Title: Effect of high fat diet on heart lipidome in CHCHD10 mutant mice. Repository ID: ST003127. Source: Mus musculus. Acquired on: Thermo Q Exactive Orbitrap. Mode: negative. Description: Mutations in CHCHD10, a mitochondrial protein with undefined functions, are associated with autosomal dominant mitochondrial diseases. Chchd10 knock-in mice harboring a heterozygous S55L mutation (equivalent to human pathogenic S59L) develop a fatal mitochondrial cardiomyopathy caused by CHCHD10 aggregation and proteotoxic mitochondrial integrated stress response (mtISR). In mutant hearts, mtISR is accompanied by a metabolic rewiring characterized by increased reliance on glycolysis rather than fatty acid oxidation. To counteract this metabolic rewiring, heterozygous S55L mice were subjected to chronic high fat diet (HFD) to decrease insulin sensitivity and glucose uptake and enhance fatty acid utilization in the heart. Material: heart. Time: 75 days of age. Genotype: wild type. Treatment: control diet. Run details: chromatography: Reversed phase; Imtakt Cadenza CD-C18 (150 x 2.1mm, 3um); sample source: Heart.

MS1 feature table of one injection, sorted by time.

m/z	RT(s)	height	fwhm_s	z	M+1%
975.495	919	7.5e4	10	1	86
971.494	919	6.3e4	13	-	-
870.585	919	6.1e4	14	-	-
1047.511	919	5.9e4	12	1	69
782.535	919	5.2e4	12	1	65
1092.492	919	4.5e4	10	-	-
962.535	920	5.5e5	15	1	47
956.518	920	3.0e5	14	1	49
766.537	920	2.4e5	15	1	66
910.519	920	2.3e5	13	-	-
1024.506	920	1.4e5	13	-	-
1030.524	920	1.3e5	17	1	63
886.515	920	1.2e5	13	1	63
953.509	920	7.7e4	13	-	-
940.540	920	7.6e4	14	-	-
820.512	922	2.3e5	15	-	-
878.530	922	2.2e5	14	1	64
206.643	922	8.3e4	13	-	-
946.520	922	6.9e4	19	-	-
206.893	922	6.0e4	10	-	-
1583.109	922	5.6e4	10	1	92
912.540	923	2.0e5	15	-	-
974.491	923	1.2e5	9	-	-
1046.496	923	5.8e4	14	-	-
964.540	924	2.6e5	15	1	48
958.521	924	1.5e5	16	-	-
980.525	924	1.0e5	17	-	-
948.522	924	9.0e4	10	-	-
972.493	924	7.8e4	12	1	78
1013.496	924	7.6e4	16	1	84
967.639	924	7.4e4	10	-	-
768.543	924	6.8e4	9	-	-
899.559	924	5.5e4	12	-	-
207.143	924	5.2e4	12	-	-
1042.481	924	5.1e4	12	-	-
1086.477	924	4.6e4	8	-	-
790.540	925	2.8e5	15	1	41
1025.510	925	7.2e4	15	1	93
995.505	925	5.2e4	15	-	-
954.507	925	5.1e4	14	-	-
231.932	926	2.8e5	97	-	-
913.541	926	2.4e5	15	1	49
944.512	926	6.8e4	12	-	-
1333.614	926	4.5e4	13	-	-
927.523	927	2.1e5	13	-	-
1032.531	927	7.8e4	15	1	55
1595.050	927	7.7e4	10	-	-
1598.056	927	6.2e4	5	-	-
1527.064	929	3.9e5	12	1	83
926.591	929	2.4e5	15	1	53
1575.072	929	1.6e5	9	1	80
880.534	929	1.1e5	9	1	47
1501.050	929	6.4e4	22	1	81
836.522	930	2.5e5	12	1	55
745.448	930	1.4e5	12	1	50
689.476	930	5.0e4	12	-	-
602.892	930	4.5e4	10	-	-
881.478	931	5.0e5	13	1	54
898.466	931	1.6e5	12	1	56
886.432	931	1.5e5	10	1	57
686.477	931	1.4e5	13	1	34
805.459	931	8.3e4	10	-	-
1596.050	931	8.0e4	9	1	95
870.369	931	4.7e4	6	-	-
1492.012	932	5.8e5	8	1	79
909.551	932	2.7e5	14	1	69
843.478	932	1.8e5	9	1	54
1466.972	932	1.8e5	193	-	-
845.426	932	1.5e5	13	1	45
844.422	932	1.4e5	12	-	-
1533.014	932	1.1e5	9	1	77
808.551	932	9.1e4	17	1	72
912.409	932	7.1e4	7	1	89
746.562	932	6.8e4	8	-	-
1551.061	932	5.8e4	12	1	110
379.268	932	5.5e4	13	-	-
937.530	932	5.5e4	12	-	-
965.439	932	5.2e4	8	-	-
1017.452	932	4.7e4	8	-	-
763.561	933	5.1e5	10	1	47
875.460	933	2.7e5	9	1	52
803.462	933	2.2e5	14	-	-
1513.990	933	2.1e5	9	1	74
829.462	933	1.7e5	14	-	-
1197.738	933	1.5e5	14	-	-
1165.690	933	1.3e5	15	1	68
949.465	933	1.3e5	13	1	46
943.448	933	1.3e5	12	1	53
871.448	933	6.9e4	16	-	-
633.885	933	6.5e4	5	-	-
1068.669	933	6.2e4	12	1	74
265.147	933	6.1e4	23	-	-
731.514	933	5.6e4	9	-	-
689.006	933	5.3e4	13	-	-
1556.001	933	5.3e4	8	-	-
1464.993	933	5.3e4	3	-	-
953.539	934	1.9e5	14	-	-
865.461	934	1.1e5	12	-	-
297.153	934	1.0e5	96	-	-
786.474	934	1.0e5	10	1	58
897.454	934	9.3e4	12	-	-
248.921	934	7.0e4	22	-	-
1518.028	934	6.9e4	12	1	120
1263.719	934	6.4e4	13	-	-
840.425	934	6.2e4	9	1	62
1021.524	934	5.8e4	9	-	-
966.453	936	4.7e4	10	-	-
970.525	937	6.5e4	11	-	-
312.172	937	6.5e4	28	-	-
1007.509	937	5.6e4	8	-	-
1198.740	937	5.6e4	14	-	-
1196.735	938	4.1e5	12	-	-
839.506	938	2.7e5	12	1	42
832.549	938	2.2e5	12	1	39
939.525	938	2.1e5	11	1	50
856.498	938	1.4e5	14	-	-
969.564	938	1.1e5	13	-	-
954.540	938	9.0e4	14	-	-
907.492	938	7.8e4	15	-	-
906.549	938	6.5e4	15	-	-
1264.719	939	6.0e4	13	-	-
1500.049	939	4.7e4	13	-	-
748.490	940	2.7e5	9	1	53
1247.724	940	1.1e5	11	1	66
838.561	941	5.8e5	18	1	54
880.510	941	2.3e5	12	1	60
780.480	941	9.4e4	11	1	45
860.581	941	8.1e4	16	1	65
948.498	941	6.9e4	12	-	-
855.548	941	5.3e4	8	-	-
897.501	943	8.9e4	8	-	-
634.881	943	8.4e4	26	-	-
866.591	943	7.4e4	18	1	60
602.482	943	6.7e4	8	1	51
907.550	943	4.6e4	8	-	-
1561.020	943	4.6e4	7	1	100
651.950	943	4.6e4	26	-	-
897.550	944	4.5e5	13	1	55
847.486	944	4.0e5	12	1	43
808.514	944	3.9e5	15	1	37
843.510	944	2.7e5	10	1	52
846.470	944	1.2e5	11	-	-
791.498	944	1.1e5	9	1	54
811.499	944	7.3e4	9	-	-
931.497	944	6.8e4	8	-	-
1545.074	944	6.5e4	11	1	49
910.440	944	5.5e4	8	1	72
1548.003	944	5.4e4	8	1	94
1509.014	944	5.3e4	12	1	112
753.599	944	5.0e4	5	-	-
895.478	944	4.6e4	9	1	82
908.438	944	4.3e4	9	1	81
898.484	945	2.6e5	12	1	57
821.527	945	2.4e5	14	1	51
838.519	945	2.2e5	10	1	52
1517.056	945	1.5e5	7	1	108
860.493	945	1.5e5	13	1	56
837.493	945	1.4e5	10	-	-
970.575	945	1.3e5	14	1	68
820.468	945	1.2e5	12	1	56
905.480	945	7.7e4	10	1	44
911.498	945	7.2e4	11	1	50
859.487	945	7.2e4	14	-	-
882.466	945	5.8e4	3	-	-
309.171	945	5.3e4	13	-	-
1530.068	945	4.9e4	8	-	-
826.500	945	4.5e4	9	-	-
951.587	945	4.4e4	10	-	-
892.466	946	1.6e5	10	1	46
825.505	946	1.5e5	9	1	36
1539.037	946	1.2e5	8	1	95
1526.021	946	1.2e5	10	1	95
915.473	946	9.1e4	9	-	-
960.453	946	8.7e4	9	1	67
1508.091	946	8.1e4	8	1	97
863.460	946	5.6e4	8	-	-
1553.052	946	4.5e4	6	-	-
249.978	947	1.3e5	34	-	-
762.436	947	9.6e4	9	-	-
919.587	947	9.4e4	6	-	-
914.456	947	8.0e4	12	-	-
966.471	947	7.7e4	12	1	57
1544.071	947	7.2e4	9	-	-
762.450	947	7.0e4	8	-	-
784.550	947	7.0e4	8	1	27
326.187	947	6.8e4	28	-	-
235.926	947	5.8e4	21	-	-
1520.063	947	4.7e4	9	-	-
802.550	948	3.4e5	14	1	29
1585.118	948	9.0e4	7	1	109
864.577	948	7.6e4	10	1	44
795.558	948	6.2e4	6	1	51
812.487	948	5.9e4	6	-	-
873.499	950	8.7e4	13	-	-
924.501	950	7.2e4	5	-	-
1029.538	950	6.7e4	8	-	-
1065.996	950	4.3e4	7	-	-
1012.550	951	2.3e5	7	1	59
961.551	951	2.2e5	7	1	39
778.569	951	1.2e5	9	1	63
960.536	951	1.2e5	8	-	-
928.546	951	1.0e5	6	1	67
842.495	951	8.1e4	9	-	-
1080.539	951	5.4e4	8	-	-
768.542	951	4.8e4	7	-	-
834.530	952	4.8e5	10	1	41
924.561	952	3.5e5	10	1	57
866.548	952	3.4e5	8	-	-
1221.747	952	3.1e5	9	1	68
820.551	952	2.5e5	9	-	-
856.510	952	2.1e5	8	1	71
1006.534	952	1.6e5	6	1	56
890.553	952	1.5e5	8	1	57
1003.523	952	9.5e4	5	-	-
810.565	952	6.8e4	9	-	-
1074.522	952	5.2e4	7	-	-
869.556	953	4.3e5	30	1	35
986.535	953	3.3e5	7	1	48
810.528	953	1.7e5	10	1	37
1594.086	953	1.7e5	12	1	73
1568.066	953	1.7e5	8	1	106
908.520	953	1.4e5	6	1	61
876.488	953	1.2e5	8	-	-
880.588	953	1.0e5	9	-	-
736.493	954	4.7e5	14	1	48
806.536	954	2.3e5	15	-	-
936.538	954	2.1e5	8	-	-
1559.101	954	1.9e5	14	1	80
916.572	954	6.7e4	7	-	-
797.535	955	1.4e5	8	1	52
1205.753	958	4.1e5	10	1	82
903.534	958	2.3e5	17	-	-
950.578	958	2.2e5	17	-	-
964.542	958	1.5e5	17	-	-
796.515	958	1.5e5	13	-	-
1055.541	958	1.4e5	9	-	-
1038.498	958	5.7e4	8	-	-
847.535	959	4.3e5	13	1	52
850.694	959	3.6e5	13	2	64
792.515	959	1.5e5	8	-	-
996.491	959	7.6e4	10	-	-
212.520	960	1.9e5	13	-	-
850.909	960	1.8e5	14	-	-
747.566	960	9.6e4	9	-	-
212.893	961	3.6e5	13	-	-
733.503	961	2.8e5	20	-	-
760.493	961	2.1e5	13	-	-
212.768	961	1.6e5	11	-	-
980.517	962	4.5e5	24	1	58
998.491	962	1.6e5	24	1	55
213.144	962	7.1e4	13	-	-
212.392	963	5.0e4	13	-	-
1433.059	965	1.7e5	13	-	-
834.565	965	1.4e5	15	-	-
934.523	966	3.9e5	18	-	-
902.532	966	3.4e5	28	-	-
694.994	966	1.9e5	96	-	-
212.515	966	5.8e4	16	-	-
851.497	967	5.8e5	18	-	-
734.506	967	1.5e5	8	-	-
1165.987	968	2.9e5	37	-	-
991.639	968	1.3e5	8	-	-
1544.069	969	4.3e5	9	1	75
691.001	969	2.4e5	111	-	-
1572.116	969	1.4e5	6	-	-
797.535	969	1.1e5	8	-	-
1568.064	969	1.1e5	7	-	-
1037.495	969	9.3e4	25	-	-
1570.082	970	1.7e5	8	1	62
928.545	970	1.2e5	9	-	-
873.550	970	8.8e4	6	-	-
690.005	970	8.4e4	13	-	-
760.552	970	4.4e4	9	-	-
859.534	971	6.0e5	16	-	-
806.496	971	3.6e5	12	-	-
1221.745	971	1.3e5	14	1	46
236.105	971	1.3e5	21	-	-
1006.533	971	1.2e5	10	1	55
233.154	971	1.1e5	16	-	-
866.547	973	3.8e5	15	-	-
977.539	973	3.6e5	9	1	67
808.540	973	1.6e5	12	1	61
645.450	973	7.5e4	20	-	-
1576.074	974	2.6e5	9	1	106
1012.551	974	1.9e5	9	1	48
960.536	974	1.4e5	10	1	92
695.464	974	9.7e4	6	-	-
1048.506	974	9.6e4	17	-	-
830.497	974	9.4e4	13	-	-
986.536	975	3.5e5	15	-	-
694.482	975	3.2e5	12	1	43
807.498	975	1.4e5	9	-	-
650.950	975	8.6e4	16	-	-
970.521	975	5.8e4	10	-	-
312.172	975	5.7e4	7	-	-
249.978	976	1.0e5	18	-	-
1003.522	976	9.1e4	7	-	-
979.545	976	7.8e4	12	-	-
823.570	976	5.9e4	8	-	-
309.171	976	5.5e4	24	-	-
789.526	977	5.4e5	12	-	-
838.501	977	4.9e5	9	1	53
935.533	977	3.4e5	32	1	55
813.527	977	3.0e5	22	-	-
1205.752	977	2.8e5	12	-	-
712.493	977	2.6e5	14	1	47
855.491	977	1.8e5	8	-	-
908.520	977	1.4e5	15	-	-
906.488	977	8.4e4	6	1	67
776.521	977	7.5e4	9	-	-
294.179	977	6.8e4	23	-	-
775.513	977	6.2e4	7	-	-
1207.759	977	6.0e4	7	-	-
802.557	977	5.3e4	8	-	-
887.556	978	3.1e5	22	1	35
839.544	978	2.3e5	7	-	-
987.539	978	2.0e5	12	1	45
836.581	978	1.0e5	10	1	61
784.516	978	9.8e4	13	-	-
1556.084	978	8.1e4	7	1	111
525.464	978	7.2e4	7	-	-
1054.524	978	5.6e4	7	-	-
818.517	980	3.4e5	9	1	40
822.567	980	1.6e5	12	-	-
1473.080	980	8.9e4	7	1	129
1566.963	980	8.8e4	10	-	-
721.481	980	5.9e4	6	-	-
952.528	980	5.7e4	8	-	-
235.926	980	5.7e4	17	-	-
901.535	980	4.9e4	6	-	-
297.243	980	4.9e4	23	-	-
1465.073	980	4.5e4	9	-	-
629.515	980	4.5e4	10	-	-
767.519	981	1.6e5	9	1	47
675.521	981	1.4e5	10	1	53
732.498	981	1.2e5	9	-	-
953.536	981	9.9e4	10	-	-
1453.091	981	9.7e4	5	1	134
886.506	981	7.9e4	7	-	-
695.995	981	7.2e4	15	-	-
379.268	981	6.8e4	17	-	-
347.040	981	4.3e4	10	-	-
883.539	982	2.8e5	13	1	49
747.510	982	2.2e5	18	-	-
690.508	982	1.1e5	10	-	-
1579.145	982	9.9e4	7	1	101
760.521	982	8.6e4	13	-	-
346.055	982	8.1e4	24	-	-
906.615	982	6.1e4	7	-	-
1553.128	983	4.3e5	10	1	102
832.544	983	2.1e5	9	1	48
877.528	983	1.7e5	9	-	-
895.498	983	7.4e4	5	1	75
221.154	983	7.2e4	20	-	-
721.503	983	7.2e4	8	-	-
849.542	983	5.2e4	3	-	-
900.528	983	4.9e4	7	-	-
1450.132	984	4.0e5	8	1	92
799.540	984	2.0e5	8	-	-
716.502	984	1.3e5	7	-	-
831.528	984	1.2e5	8	-	-
1518.121	984	1.2e5	5	-	-
888.646	984	7.6e4	5	-	-
804.520	984	6.6e4	9	-	-
945.512	984	6.5e4	7	-	-
1559.078	985	2.3e5	7	1	108
339.200	985	2.2e5	28	-	-
892.488	985	1.6e5	8	-	-
806.537	985	1.3e5	10	-	-
1541.068	985	1.1e5	6	-	-
840.572	985	1.0e5	6	-	-
1480.117	985	8.0e4	6	-	-
919.505	987	3.3e5	6	1	55
924.498	987	3.2e5	8	1	74
311.169	987	3.0e5	25	-	-
231.931	987	3.0e5	20	-	-
325.184	987	2.9e5	37	1	17
814.536	987	1.9e5	14	-	-
936.453	987	1.5e5	10	1	86
934.458	987	1.2e5	7	-	-
796.550	987	1.1e5	7	-	-
634.881	987	9.3e4	15	-	-
986.469	987	9.0e4	6	-	-
941.489	987	8.9e4	7	-	-
782.537	987	8.0e4	8	-	-
208.760	987	6.9e4	8	-	-
918.480	988	3.2e5	9	-	-
872.487	988	2.7e5	9	1	55
903.523	988	2.5e5	9	-	-
720.497	988	2.1e5	15	-	-
975.457	988	1.3e5	5	-	-
932.502	988	1.1e5	7	-	-
747.496	989	3.5e5	16	-	-
979.453	989	2.8e5	10	1	47
297.153	989	1.5e5	22	-	-
835.171	989	1.4e5	8	-	-
793.533	989	1.4e5	7	-	-
473.282	989	1.4e5	5	-	-
799.628	989	1.2e5	7	-	-
208.512	989	5.3e4	5	-	-
